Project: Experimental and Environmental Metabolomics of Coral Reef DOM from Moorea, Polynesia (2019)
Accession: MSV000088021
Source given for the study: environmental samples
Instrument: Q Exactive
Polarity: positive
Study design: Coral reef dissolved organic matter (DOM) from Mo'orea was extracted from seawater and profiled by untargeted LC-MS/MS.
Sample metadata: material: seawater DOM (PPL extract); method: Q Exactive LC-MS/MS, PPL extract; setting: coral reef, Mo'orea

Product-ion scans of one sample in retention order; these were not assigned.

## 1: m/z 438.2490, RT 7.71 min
90.0915 35, 97.0650 17, 107.0856 18, 112.1122 16, 114.0551 24, 115.0755 43, 119.0858 15, 131.0857 27, 143.0857 32, 145.1012 16
159.0807 43, 171.0808 17, 206.1179 21, 357.1700 22, 357.2077 24, 375.1780 21, 385.1636 16, 385.2021 28, 403.1746 39, 403.2141 31
420.2397 100, 421.1808 33

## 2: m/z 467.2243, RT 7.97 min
81.0700 4, 84.9599 13, 93.0698 3, 95.0493 3, 95.0855 4, 99.0442 3, 107.0857 3, 109.0651 3, 109.1013 3, 119.0492 4
119.0861 4, 123.0804 3, 133.1013 3, 149.0963 3, 179.0385 7, 192.1386 14, 197.0489 7, 266.1059 3, 276.0910 40, 294.1016 100
312.1117 10, 467.2232 8

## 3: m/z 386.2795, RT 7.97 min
91.0543 2, 92.0576 1, 95.0856 1, 100.0757 2, 101.0790 1, 109.0649 2, 110.0684 1, 119.0493 25, 120.0526 31, 121.0552 16
122.0571 5, 164.1070 1, 192.1385 46, 193.1420 100, 194.1447 95, 195.1473 38, 206.1541 8, 224.1648 13, 294.1705 1, 305.1756 1
333.1699 1, 351.1806 2

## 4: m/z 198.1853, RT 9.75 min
83.0858 3, 86.0602 100, 91.0543 4, 95.0856 3, 97.1014 3, 128.1069 3, 163.1509 3, 166.0737 3

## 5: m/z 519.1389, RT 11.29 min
91.0575 20, 149.0451 20, 167.0556 33, 221.0842 3, 223.0639 4, 225.0432 6, 227.0222 1, 239.0955 7, 266.9991 2, 281.0511 12
283.0308 9, 299.0621 100, 326.9662 1, 342.9967 1, 344.9769 22, 359.0291 10, 415.0372 12

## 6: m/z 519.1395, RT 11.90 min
91.0576 20, 95.0856 1, 133.0866 2, 149.0452 19, 167.0557 35, 221.0840 3, 223.0639 3, 225.0432 4, 227.0219 2, 239.0944 8
266.9989 3, 281.0517 10, 283.0312 10, 299.0621 100, 344.9770 22, 349.2960 7, 359.0277 8, 363.6726 1, 376.2733 2, 394.3534 7
415.0373 12

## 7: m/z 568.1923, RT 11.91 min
91.0575 44, 149.0450 12, 167.0556 19, 181.0712 4, 223.0639 31, 225.0432 19, 237.0796 83, 239.0956 5, 268.9790 7, 281.0511 11
283.0309 6, 285.0100 33, 297.0829 6, 299.0621 100, 303.0205 7, 344.9771 10, 355.0703 68, 359.0293 12, 371.1016 25, 373.0810 10
415.0378 11, 503.1068 3

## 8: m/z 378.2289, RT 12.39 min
82.0651 1, 129.0184 18, 185.0810 14, 253.2140 100, 259.1546 3, 337.0486 1, 360.2726 1

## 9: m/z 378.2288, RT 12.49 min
129.0184 17, 185.0811 11, 253.2141 100, 259.1547 2, 344.1165 1

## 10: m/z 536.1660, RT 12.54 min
91.0575 15, 149.0451 17, 167.0557 30, 221.0848 3, 223.0640 5, 225.0433 4, 227.0224 1, 239.0953 8, 267.0000 1, 281.0513 12
283.0308 6, 297.0839 1, 299.0622 100, 341.0190 1, 344.9770 17, 359.0291 9, 415.0373 14, 433.0484 1, 503.1076 4

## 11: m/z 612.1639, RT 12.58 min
91.0575 14, 167.0558 1, 223.0639 33, 225.0432 29, 227.0225 6, 266.9996 1, 268.9793 3, 281.0511 12, 283.0308 6, 285.0100 15
297.0829 14, 299.0621 100, 303.0206 2, 355.0704 47, 371.1020 3, 373.0811 7

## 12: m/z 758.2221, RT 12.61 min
91.0575 37, 149.0451 22, 167.0556 34, 221.0860 7, 223.0651 3, 225.0434 22, 227.0235 3, 239.0954 26, 281.0517 12, 283.0317 4
285.0105 9, 299.0622 100, 324.9885 5, 341.0207 4, 342.9979 4, 344.9769 21, 355.0696 14, 359.0291 39, 359.0721 3, 415.0382 14
429.0896 12, 503.1095 6
